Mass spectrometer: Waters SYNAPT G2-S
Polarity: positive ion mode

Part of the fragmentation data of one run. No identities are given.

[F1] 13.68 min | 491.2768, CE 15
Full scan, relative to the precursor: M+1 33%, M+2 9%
w (≤ 10 %) | 138.0917 / 145.1020 / 163.1127 / 191.1069 / 266.1738 / 312.1783 / 386.1992 / 414.1927 / 434.2074
m (10–30 %) | 294.1700 / 295.1757
s (> 30 %) | 432.2032 / 433.2065 / 491.2771

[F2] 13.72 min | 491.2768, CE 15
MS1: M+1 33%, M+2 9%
w (≤ 10 %) | 191.1064 / 295.1735 / 415.1985 / 434.1960
m (10–30 %) | 434.2068
s (> 30 %) | 294.1697 / 432.2040 / 433.2061 / 491.2772

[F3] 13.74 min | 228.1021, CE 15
m (10–30 %) | 105.0693 / 112.0751 / 119.0848 / 139.1445 / 150.0580 / 154.1220 / 156.0790 / 167.0718 / 192.9796 / 200.1030
s (> 30 %) | 104.0493 / 114.0487 / 168.0577 / 168.1937 / 175.7838 / 185.0814 / 208.1719 / 228.0998

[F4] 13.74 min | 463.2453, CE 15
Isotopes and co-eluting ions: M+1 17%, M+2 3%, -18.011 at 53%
w (≤ 10 %) | 78.9862 / 119.0876 / 157.1011 / 182.1162 / 193.1047 / 325.8118 / 346.1719 / 389.6970 / 401.0981 / 405.2054 / 431.4117
m (10–30 %) | 111.0815 / 193.1445 / 405.1761 / 406.1942 / 409.1798
s (> 30 %) | 404.1716 / 463.2447

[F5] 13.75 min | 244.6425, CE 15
s (> 30 %) | 123.1022 / 139.9213 / 145.8887 / 168.1024 / 189.0581 / 190.9999 / 191.0513 / 194.9969 / 210.1032 / 218.1573

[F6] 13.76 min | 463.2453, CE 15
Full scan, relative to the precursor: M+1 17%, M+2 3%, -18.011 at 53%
w (≤ 10 %) | 95.0845 / 107.0850 / 156.9613 / 182.1165 / 189.0626 / 192.1400 / 217.0513 / 241.0564 / 368.1463
m (10–30 %) | 111.0795 / 181.0879 / 386.1606 / 405.1668 / 405.1781 / 406.1702 / 436.6596
s (> 30 %) | 404.1729 / 463.2471

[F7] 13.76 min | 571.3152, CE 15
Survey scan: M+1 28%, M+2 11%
w (≤ 10 %) | 178.0857 / 261.1538 / 304.2029 / 343.1339 / 347.2148 / 435.1585 / 513.2532
m (10–30 %) | 219.1501 / 261.1624 / 507.0139 / 513.2430 / 518.5354 / 556.3295
s (> 30 %) | 470.2285 / 471.2321 / 512.2349 / 512.2449 / 571.3121

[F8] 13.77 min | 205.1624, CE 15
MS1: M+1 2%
m (10–30 %) | 81.0352 / 91.0543 / 105.0344 / 117.0727 / 118.1427 / 125.0396 / 133.0986 / 134.0991 / 146.0906 / 149.0594 / 150.0598 / 159.1511
s (> 30 %) | 93.0700 / 103.0554 / 118.0778 / 119.1042 / 143.1172 / 164.0714

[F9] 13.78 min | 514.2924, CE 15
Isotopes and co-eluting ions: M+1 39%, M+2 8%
w (≤ 10 %) | 112.0762 / 148.1133 / 167.0961 / 176.1437 / 261.1584 / 262.1663 / 289.1912 / 306.9527 / 335.1961 / 456.2021
m (10–30 %) | 204.1394 / 317.1874 / 454.2336 / 455.2477 / 456.2183 / 456.2262
s (> 30 %) | 455.2198 / 514.2944

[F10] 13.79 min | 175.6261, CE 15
m (10–30 %) | 149.1324
s (> 30 %) | 72.0462 / 79.0534 / 133.8663 / 143.1116 / 166.0863

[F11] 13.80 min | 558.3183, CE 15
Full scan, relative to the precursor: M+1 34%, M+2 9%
w (≤ 10 %) | 231.1391 / 238.1458 / 304.1548 / 352.2166 / 377.1326 / 500.2294 / 500.2820 / 501.2634 / 502.2560
m (10–30 %) | 361.2118
s (> 30 %) | 499.2456 / 500.2490 / 558.3138

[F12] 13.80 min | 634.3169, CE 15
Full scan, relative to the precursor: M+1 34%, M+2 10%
w (≤ 10 %) | 122.9562 / 161.1242 / 262.2044 / 289.1875 / 307.1981 / 317.1899 / 324.2731 / 554.3124 / 603.6650
m (10–30 %) | 328.3908 / 557.2344 / 558.2341 / 576.2469 / 577.2382 / 578.2405 / 634.3159
s (> 30 %) | 335.1985 / 575.2431

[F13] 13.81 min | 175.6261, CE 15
s (> 30 %) | 176.0812

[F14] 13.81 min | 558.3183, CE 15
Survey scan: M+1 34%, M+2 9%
w (≤ 10 %) | 112.0747 / 133.1030 / 139.1027 / 145.0742 / 152.0692 / 180.1173 / 225.1353 / 338.1137 / 358.1671 / 380.2264 / 481.2351 / 500.2628
m (10–30 %) | 361.2096 / 500.2320 / 501.2488
s (> 30 %) | 499.2462 / 500.2478 / 558.3198

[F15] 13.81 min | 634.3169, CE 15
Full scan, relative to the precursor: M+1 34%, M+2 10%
m (10–30 %) | 138.9532 / 289.1841 / 289.1906 / 307.2069 / 319.2047 / 434.6857 / 534.8225 / 557.2334 / 576.2899 / 577.2537 / 578.2354 / 588.1999
s (> 30 %) | 558.2294 / 575.2376 / 575.2484 / 576.2451 / 577.2421 / 634.3135

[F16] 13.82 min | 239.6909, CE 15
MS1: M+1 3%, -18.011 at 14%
s (> 30 %) | 79.0913 / 105.0355 / 109.0648 / 115.0539 / 144.9793 / 146.0620 / 166.1211 / 168.1037 / 171.1493 / 190.9984 / 200.1043 / 221.1601 / 235.1461

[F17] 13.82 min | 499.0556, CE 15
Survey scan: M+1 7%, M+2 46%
m (10–30 %) | 111.0680 / 139.1004 / 158.0933 / 193.0959 / 287.1058 / 353.2468 / 382.2512 / 404.9438 / 441.2212 / 442.2125 / 472.4415 / 488.1326 / 488.3839
s (> 30 %) | 362.0414 / 440.2172 / 441.2027 / 444.1965 / 444.2113

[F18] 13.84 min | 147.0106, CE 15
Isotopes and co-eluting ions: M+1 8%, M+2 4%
m (10–30 %) | 51.0301 / 102.8551 / 111.9612 / 113.9718 / 127.9021
s (> 30 %) | 57.9425 / 75.0110 / 77.0651 / 78.0008 / 87.1083 / 88.8614 / 93.0400 / 132.9584 / 137.9842 / 142.9706

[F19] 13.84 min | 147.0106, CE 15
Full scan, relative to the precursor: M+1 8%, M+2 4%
m (10–30 %) | 50.4385
s (> 30 %) | 90.9766 / 97.2342

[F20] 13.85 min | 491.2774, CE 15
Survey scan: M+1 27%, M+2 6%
w (≤ 10 %) | 191.1057 / 276.1571 / 386.2011 / 433.2136
m (10–30 %) | 294.1693 / 414.1935 / 433.2055 / 434.2061
s (> 30 %) | 432.2036 / 491.2767

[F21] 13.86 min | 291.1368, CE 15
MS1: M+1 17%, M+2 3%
w (≤ 10 %) | 77.0403 / 86.0563 / 108.0801 / 127.0220 / 147.0152 / 149.0583 / 151.1021 / 154.1187 / 171.0500 / 216.0674 / 240.1055 / 261.1740 / 274.1300 / 284.1786
m (10–30 %) | 171.1134 / 189.0548
s (> 30 %) | 125.1076 / 291.1398

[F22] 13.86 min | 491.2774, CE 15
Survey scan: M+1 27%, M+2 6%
w (≤ 10 %) | 276.1594 / 295.1724 / 414.1916 / 415.1939 / 434.1998 / 434.2073
m (10–30 %) | 294.1694 / 491.2763
s (> 30 %) | 432.2039 / 433.2062

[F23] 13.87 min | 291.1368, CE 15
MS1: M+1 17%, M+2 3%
w (≤ 10 %) | 162.1050 / 189.0596 / 217.1171 / 237.1350 / 248.1628
m (10–30 %) | 110.0858 / 126.1123 / 128.1073 / 163.1307 / 171.1123 / 216.0428 / 220.1665 / 222.1264 / 234.1103 / 266.1364 / 276.1538
s (> 30 %) | 125.1063 / 291.1376

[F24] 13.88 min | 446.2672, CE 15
w (≤ 10 %) | 137.0714 / 164.1054 / 223.1517 / 268.1551
m (10–30 %) | 165.0897 / 249.1605 / 389.1794 / 446.2658
s (> 30 %) | 222.1492 / 387.1929 / 388.1778

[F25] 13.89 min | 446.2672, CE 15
w (≤ 10 %) | 97.1012 / 137.0718 / 165.0913 / 249.1591 / 387.1816 / 388.2029 / 390.1833 / 446.2739
m (10–30 %) | 389.1819 / 446.2640
s (> 30 %) | 222.1478 / 387.1952 / 388.1783

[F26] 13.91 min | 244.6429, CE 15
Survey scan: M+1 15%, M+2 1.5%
m (10–30 %) | 125.1104 / 190.9980 / 191.9052
s (> 30 %) | 74.9133 / 96.0471 / 113.0438 / 134.0981 / 145.0306 / 161.9523 / 169.0399 / 186.0052 / 207.0237 / 207.0312 / 210.9894 / 224.0658

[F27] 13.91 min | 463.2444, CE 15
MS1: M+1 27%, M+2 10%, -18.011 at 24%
w (≤ 10 %) | 284.1477
m (10–30 %) | 111.0814 / 135.0807 / 180.1063 / 231.0719 / 253.9377 / 266.1392 / 280.9798 / 327.0830 / 358.1644 / 388.1827 / 404.8946 / 405.1437 / 442.9684 / 445.2737
s (> 30 %) | 404.1718 / 405.1742 / 463.2463

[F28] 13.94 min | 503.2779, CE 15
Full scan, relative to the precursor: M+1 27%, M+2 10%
m (10–30 %) | 150.0939 / 157.1019 / 165.1154 / 203.1054 / 282.1777 / 305.1873 / 389.1844 / 427.2119 / 444.1882 / 476.7271
s (> 30 %) | 133.0993 / 168.1056 / 388.1791 / 444.1991 / 444.2118 / 445.2050 / 446.2123 / 503.2789

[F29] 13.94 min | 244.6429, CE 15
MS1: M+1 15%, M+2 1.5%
m (10–30 %) | 109.1039 / 141.0677
s (> 30 %) | 121.1021 / 125.0811 / 134.0954 / 135.0806 / 149.0594 / 164.1050 / 208.0279 / 212.0173

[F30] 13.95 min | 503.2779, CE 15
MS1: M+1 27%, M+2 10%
m (10–30 %) | 85.0305 / 133.1038 / 140.1021 / 169.0647 / 180.1376 / 222.1501 / 234.1141 / 264.0613 / 304.1610 / 324.1792 / 388.1791 / 390.3287 / 402.2050 / 445.2015 / 445.2105
s (> 30 %) | 444.1982 / 444.2067 / 503.2809

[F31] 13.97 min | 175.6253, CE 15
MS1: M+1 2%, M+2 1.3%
s (> 30 %) | 93.0674 / 115.9791 / 143.1189 / 172.1514

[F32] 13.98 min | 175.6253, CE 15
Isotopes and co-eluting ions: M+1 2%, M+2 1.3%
m (10–30 %) | 79.0534
s (> 30 %) | 93.0484 / 133.0989 / 147.0896 / 152.0716 / 164.0690

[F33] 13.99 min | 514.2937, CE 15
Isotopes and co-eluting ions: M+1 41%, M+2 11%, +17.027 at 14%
w (≤ 10 %) | 117.0698 / 180.1032 / 204.1364 / 261.1564 / 316.1969 / 428.2332 / 429.2327 / 435.4331 / 455.2412 / 457.2331
m (10–30 %) | 427.2243 / 454.2345 / 456.2132 / 456.2249 / 457.2157
s (> 30 %) | 455.2174 / 455.2265 / 514.2928

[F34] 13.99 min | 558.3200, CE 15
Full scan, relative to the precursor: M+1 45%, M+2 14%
w (≤ 10 %) | 98.0286 / 126.0922 / 204.1393 / 241.2025 / 316.1919 / 337.8335 / 391.9285 / 394.1704 / 434.3915 / 501.2275 / 501.2401 / 525.7619
m (10–30 %) | 361.2125 / 500.2316 / 501.2568
s (> 30 %) | 499.2460 / 500.2452 / 558.3193

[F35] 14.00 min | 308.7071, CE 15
m (10–30 %) | 95.0867 / 134.9927 / 138.0907 / 154.0862 / 162.1278 / 193.1316 / 221.1272 / 280.1711 / 291.1737
s (> 30 %) | 166.0863 / 176.1064 / 236.1231 / 249.1572 / 251.1313 / 251.1373 / 252.1171 / 253.1543 / 280.0902

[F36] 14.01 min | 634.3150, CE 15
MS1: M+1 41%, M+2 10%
w (≤ 10 %) | 203.1594 / 204.1369 / 307.2066 / 317.1863 / 335.1948 / 547.4297 / 576.2170 / 577.2656 / 578.2349
m (10–30 %) | 289.1895 / 557.2401 / 576.2409 / 576.2551 / 577.2410 / 634.3153
s (> 30 %) | 575.2449

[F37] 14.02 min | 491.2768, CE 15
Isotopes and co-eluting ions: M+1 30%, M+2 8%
w (≤ 10 %) | 163.1101 / 267.1431 / 276.1584 / 277.1583 / 285.1774 / 295.1772 / 312.1783 / 414.1925
m (10–30 %) | 191.1068 / 266.1735 / 294.1675 / 386.1980 / 433.2025 / 433.2104 / 434.2058
s (> 30 %) | 432.2044 / 491.2771

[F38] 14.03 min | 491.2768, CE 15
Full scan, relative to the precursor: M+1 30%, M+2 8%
w (≤ 10 %) | 163.1164 / 191.1073 / 248.1639 / 266.1756 / 276.1587 / 295.1711 / 434.1996
m (10–30 %) | 294.1703 / 414.1985 / 433.2075
s (> 30 %) | 432.2043 / 491.2744

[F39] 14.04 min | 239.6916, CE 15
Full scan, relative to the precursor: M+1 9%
m (10–30 %) | 161.1299
s (> 30 %) | 55.0095 / 69.1031 / 93.8640 / 96.0162 / 126.8384 / 149.0750 / 153.9271 / 193.1430 / 194.1439 / 204.9598 / 205.8618 / 210.1532 / 210.1575 / 219.2497 / 224.0947 / 224.1029 / 226.7596

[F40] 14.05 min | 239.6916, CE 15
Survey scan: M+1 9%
m (10–30 %) | 106.0647 / 109.0274 / 134.9939 / 143.8759 / 152.0692 / 161.1354 / 184.0950 / 187.9793 / 191.0936 / 203.8658 / 210.1489 / 211.1416 / 224.1277 / 233.1236
s (> 30 %) | 107.0857 / 193.1370 / 210.1567 / 221.1600

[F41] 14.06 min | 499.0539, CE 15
m (10–30 %) | 119.0881 / 152.0700 / 164.1093 / 195.7979 / 199.2303 / 366.2053 / 422.9476 / 428.1488 / 439.6878 / 440.2448 / 442.2184 / 442.2345 / 446.0535 / 486.3243 / 495.1275
s (> 30 %) | 440.2211 / 441.2074 / 444.2075

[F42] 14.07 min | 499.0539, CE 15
m (10–30 %) | 122.9588 / 151.0888 / 167.0954 / 236.1711 / 294.0039 / 310.3515 / 336.1124 / 371.7555 / 431.0029 / 440.7919 / 443.2575
s (> 30 %) | 99.0687 / 271.7405 / 440.2209 / 441.1975 / 441.2185 / 444.2056 / 444.2241

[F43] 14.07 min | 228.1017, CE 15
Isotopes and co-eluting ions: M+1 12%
w (≤ 10 %) | 140.0455
m (10–30 %) | 54.0499 / 65.0710 / 90.9333 / 100.0757 / 104.0483 / 105.0718 / 125.0620 / 139.0554 / 150.0573 / 156.0815 / 168.0570 / 169.1114 / 178.0968 / 192.9839 / 213.0740 / 223.0623
s (> 30 %) | 228.1014

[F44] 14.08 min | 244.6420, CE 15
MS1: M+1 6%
m (10–30 %) | 179.0882 / 199.1146 / 206.0766 / 210.2355
s (> 30 %) | 109.9995 / 126.0901 / 127.1217 / 150.0520 / 150.0921 / 156.0462 / 160.9578 / 165.9821 / 168.1517 / 172.9319 / 189.0547 / 192.9805 / 207.0305 / 229.1054

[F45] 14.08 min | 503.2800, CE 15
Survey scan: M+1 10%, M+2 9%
w (≤ 10 %) | 194.1190 / 306.1661
m (10–30 %) | 222.1498 / 353.1207 / 389.1780 / 402.2181 / 416.0588 / 444.3537 / 445.3727 / 446.1986 / 447.2230 / 447.2523 / 491.2666 / 499.5466 / 503.2855
s (> 30 %) | 388.1808 / 444.2078 / 445.2049

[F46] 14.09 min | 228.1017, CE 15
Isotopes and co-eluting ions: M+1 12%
w (≤ 10 %) | 126.0618 / 130.0675 / 133.0667 / 140.0610 / 141.0630 / 151.9940 / 168.1000 / 177.1792 / 183.2368 / 213.0765 / 214.0807
m (10–30 %) | 119.0870 / 139.1313 / 156.0817 / 185.0804
s (> 30 %) | 104.0497 / 139.0551 / 228.1000

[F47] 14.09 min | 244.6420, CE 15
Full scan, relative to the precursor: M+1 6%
m (10–30 %) | 74.0957 / 91.0547 / 166.0862 / 186.0631 / 189.0566 / 191.0028 / 191.0090 / 225.0436
s (> 30 %) | 121.0662 / 122.0604 / 151.1365 / 177.1335 / 178.0875 / 193.1319 / 207.0331 / 208.0376 / 223.1817

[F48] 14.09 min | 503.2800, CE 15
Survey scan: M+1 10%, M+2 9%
w (≤ 10 %) | 249.0916 / 388.1707 / 402.2067 / 455.2821 / 469.1598
m (10–30 %) | 93.0717 / 151.0958 / 169.1051 / 222.1134 / 222.1490 / 238.0061 / 308.7690 / 326.7268 / 443.2213 / 446.2218
s (> 30 %) | 444.2040 / 445.2083 / 503.2784

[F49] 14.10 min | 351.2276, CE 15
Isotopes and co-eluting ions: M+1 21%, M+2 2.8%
w (≤ 10 %) | 96.0589 / 109.1005 / 146.9824 / 165.1299 / 178.0819 / 218.1669 / 247.1533 / 266.1758
m (10–30 %) | 161.0826 / 161.0988 / 166.8648 / 220.1371 / 236.1285 / 293.1910 / 294.1771 / 351.2303
s (> 30 %) | 292.1534 / 294.1672

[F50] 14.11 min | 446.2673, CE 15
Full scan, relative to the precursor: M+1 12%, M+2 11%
w (≤ 10 %) | 112.0753 / 136.1116 / 164.1085 / 166.0937 / 194.1204 / 249.1579 / 249.1633 / 388.2018 / 389.1896
m (10–30 %) | 137.0713 / 165.0913 / 388.1944 / 389.1779 / 390.1785 / 446.2690
s (> 30 %) | 222.1483 / 387.1937 / 388.1764

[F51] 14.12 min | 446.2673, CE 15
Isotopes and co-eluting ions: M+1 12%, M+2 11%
w (≤ 10 %) | 137.0970 / 223.1518 / 249.1601 / 390.1791 / 446.2643 / 446.2737
m (10–30 %) | 137.0710 / 165.0910 / 389.1792
s (> 30 %) | 222.1492 / 387.1931 / 388.1777

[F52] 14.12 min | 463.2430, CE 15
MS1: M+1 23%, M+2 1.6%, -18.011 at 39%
w (≤ 10 %) | 93.0674 / 197.0657 / 248.1291 / 275.1587 / 329.8159 / 331.1339 / 405.1750 / 406.1804 / 436.2672 / 457.6967
m (10–30 %) | 111.0809 / 128.0726 / 143.1181 / 231.0703 / 266.1389 / 284.1490
s (> 30 %) | 404.1700 / 463.2453

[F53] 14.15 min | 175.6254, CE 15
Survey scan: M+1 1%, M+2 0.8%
m (10–30 %) | 120.0844
s (> 30 %) | 55.9873 / 143.1237

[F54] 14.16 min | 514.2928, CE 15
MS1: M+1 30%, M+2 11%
w (≤ 10 %) | 95.0491 / 112.0759 / 247.1431 / 250.1440 / 261.1615 / 289.1894 / 390.2645 / 454.2057 / 457.2271 / 458.2245
m (10–30 %) | 176.1457 / 204.1383 / 454.2363 / 455.2419 / 456.2330
s (> 30 %) | 455.2197 / 456.2188 / 514.2939

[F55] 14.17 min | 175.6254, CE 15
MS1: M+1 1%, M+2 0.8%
s (> 30 %) | 164.0938

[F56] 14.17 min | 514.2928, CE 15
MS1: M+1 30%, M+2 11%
w (≤ 10 %) | 167.0953 / 177.1280 / 191.1570 / 289.1904 / 307.2057 / 352.2923 / 428.2155 / 428.2246 / 457.2241 / 457.2356
m (10–30 %) | 204.1377 / 261.1620 / 427.2236 / 454.2356 / 455.2313
s (> 30 %) | 455.2171 / 456.2209 / 514.2918

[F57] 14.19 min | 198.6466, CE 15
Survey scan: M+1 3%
s (> 30 %) | 93.0716 / 111.1035 / 117.1352 / 143.1204 / 173.1060 / 191.1555

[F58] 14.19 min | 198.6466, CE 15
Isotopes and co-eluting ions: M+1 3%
s (> 30 %) | 127.1021 / 140.0668 / 148.0746 / 176.1056

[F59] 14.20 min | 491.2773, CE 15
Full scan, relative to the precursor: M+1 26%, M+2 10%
w (≤ 10 %) | 163.1128 / 266.1708 / 276.1583 / 386.2031 / 414.1883 / 414.1987 / 431.1978
m (10–30 %) | 294.1702 / 433.2054 / 434.2058 / 491.2766
s (> 30 %) | 432.2035

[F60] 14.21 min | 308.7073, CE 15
s (> 30 %) | 125.0676 / 126.0903 / 136.0436 / 137.0730 / 164.1064 / 175.1241 / 180.1035 / 187.1178 / 193.0632 / 220.1713 / 224.1252 / 226.0537 / 249.1600 / 250.1424 / 250.1637 / 251.1379 / 251.1449 / 252.1250

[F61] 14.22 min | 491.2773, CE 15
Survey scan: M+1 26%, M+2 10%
w (≤ 10 %) | 163.1123 / 414.1946 / 434.2122
m (10–30 %) | 294.1693 / 433.2015 / 433.2099
s (> 30 %) | 432.2039 / 491.2774

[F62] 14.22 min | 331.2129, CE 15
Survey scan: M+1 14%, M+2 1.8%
m (10–30 %) | 124.0786 / 149.0984 / 163.1096 / 211.1216 / 216.1398 / 271.1401 / 276.2300 / 301.6695 / 307.1737
s (> 30 %) | 112.0760 / 125.1070 / 167.0948 / 189.1271 / 209.0285 / 233.1595 / 245.1371 / 272.1411 / 291.1420

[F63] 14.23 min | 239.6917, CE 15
m (10–30 %) | 57.9944 / 89.0240 / 94.0309 / 142.0650 / 170.0977 / 176.9644 / 189.0556 / 222.2586
s (> 30 %) | 52.9902 / 60.9752 / 140.1270 / 164.0716 / 184.0950 / 189.8205 / 190.0603 / 211.1524 / 221.9707 / 234.8058

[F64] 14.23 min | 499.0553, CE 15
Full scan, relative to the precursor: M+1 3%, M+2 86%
m (10–30 %) | 122.1012 / 124.0766 / 150.0901 / 329.1196 / 330.8194 / 441.2027 / 442.2034
s (> 30 %) | 111.0450 / 139.0987 / 190.1270 / 291.1323 / 306.1689 / 388.1791 / 440.2186 / 442.2140 / 443.2226 / 444.2055 / 444.2149

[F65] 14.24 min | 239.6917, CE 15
m (10–30 %) | 97.0898 / 174.1821 / 190.1209 / 191.9995 / 205.1211 / 223.0602 / 237.1318
s (> 30 %) | 110.0584 / 117.1352 / 125.0787 / 135.0550 / 146.1026 / 165.1339 / 189.0581 / 218.7463

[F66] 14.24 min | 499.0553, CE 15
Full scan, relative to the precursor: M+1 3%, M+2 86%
m (10–30 %) | 98.0611 / 203.1403 / 222.1503 / 247.9699 / 277.1862 / 305.1352 / 343.1684 / 388.2581 / 426.1918 / 441.2166 / 441.2308 / 449.1559 / 471.7623
s (> 30 %) | 440.2185 / 441.2030 / 443.2198 / 444.2070 / 444.2152

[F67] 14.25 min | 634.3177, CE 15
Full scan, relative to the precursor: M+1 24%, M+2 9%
w (≤ 10 %) | 224.1015 / 278.1364 / 336.1756 / 487.3781 / 498.1844 / 576.2881 / 577.2354 / 577.2605 / 579.2427 / 625.5609
m (10–30 %) | 232.1330 / 529.2375 / 576.2302 / 577.2466 / 578.2412
s (> 30 %) | 575.2424 / 576.2480 / 634.3131

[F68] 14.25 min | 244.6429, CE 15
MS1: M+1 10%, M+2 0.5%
m (10–30 %) | 72.9526
s (> 30 %) | 69.0238 / 95.9890 / 99.0521 / 114.8707 / 124.0347 / 134.0640 / 152.8236 / 162.2078 / 171.0880 / 191.0039 / 192.9825 / 208.0375 / 212.0190 / 219.1462 / 230.7893 / 240.0716 / 241.1633

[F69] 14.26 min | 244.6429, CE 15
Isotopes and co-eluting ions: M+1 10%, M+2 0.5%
s (> 30 %) | 80.0991 / 119.0836 / 125.1055 / 141.0366 / 169.0681 / 185.0989 / 191.0008 / 201.1310 / 206.1198

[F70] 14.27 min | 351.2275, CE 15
m (10–30 %) | 128.0602 / 133.1024 / 135.1167 / 148.0804 / 165.0559 / 261.1999 / 291.9437 / 293.1916 / 295.1717 / 296.2993
s (> 30 %) | 161.0984 / 281.1552 / 292.1501 / 293.1587 / 294.1663 / 294.1752 / 322.1864 / 351.2260

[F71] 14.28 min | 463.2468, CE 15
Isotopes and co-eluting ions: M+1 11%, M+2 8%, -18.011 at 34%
m (10–30 %) | 56.9687 / 91.0536 / 111.0803 / 125.0952 / 153.0949 / 187.0731 / 205.1308 / 266.1353 / 266.1435 / 268.3334 / 303.3231 / 315.0110 / 388.7444 / 405.1671 / 406.1867 / 419.0253
s (> 30 %) | 404.1715 / 463.2472

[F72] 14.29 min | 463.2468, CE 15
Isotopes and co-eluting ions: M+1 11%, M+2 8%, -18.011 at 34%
w (≤ 10 %) | 97.0686 / 111.0803 / 135.0997 / 144.1660 / 153.0910 / 268.1530 / 284.1497 / 313.9727 / 416.0255 / 432.9531
m (10–30 %) | 156.9046 / 163.0760 / 266.1351 / 266.1408 / 405.1755 / 406.1897
s (> 30 %) | 404.1684 / 463.2450

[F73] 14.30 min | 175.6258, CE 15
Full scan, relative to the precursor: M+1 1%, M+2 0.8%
s (> 30 %) | 57.6288 / 59.8600 / 149.4028 / 160.0745

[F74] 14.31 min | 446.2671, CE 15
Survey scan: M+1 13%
w (≤ 10 %) | 109.0412 / 137.0965 / 165.0911 / 166.0975 / 249.1596 / 268.1547 / 390.1784
m (10–30 %) | 137.0713 / 389.1810 / 446.2666
s (> 30 %) | 222.1488 / 387.1943 / 388.1783
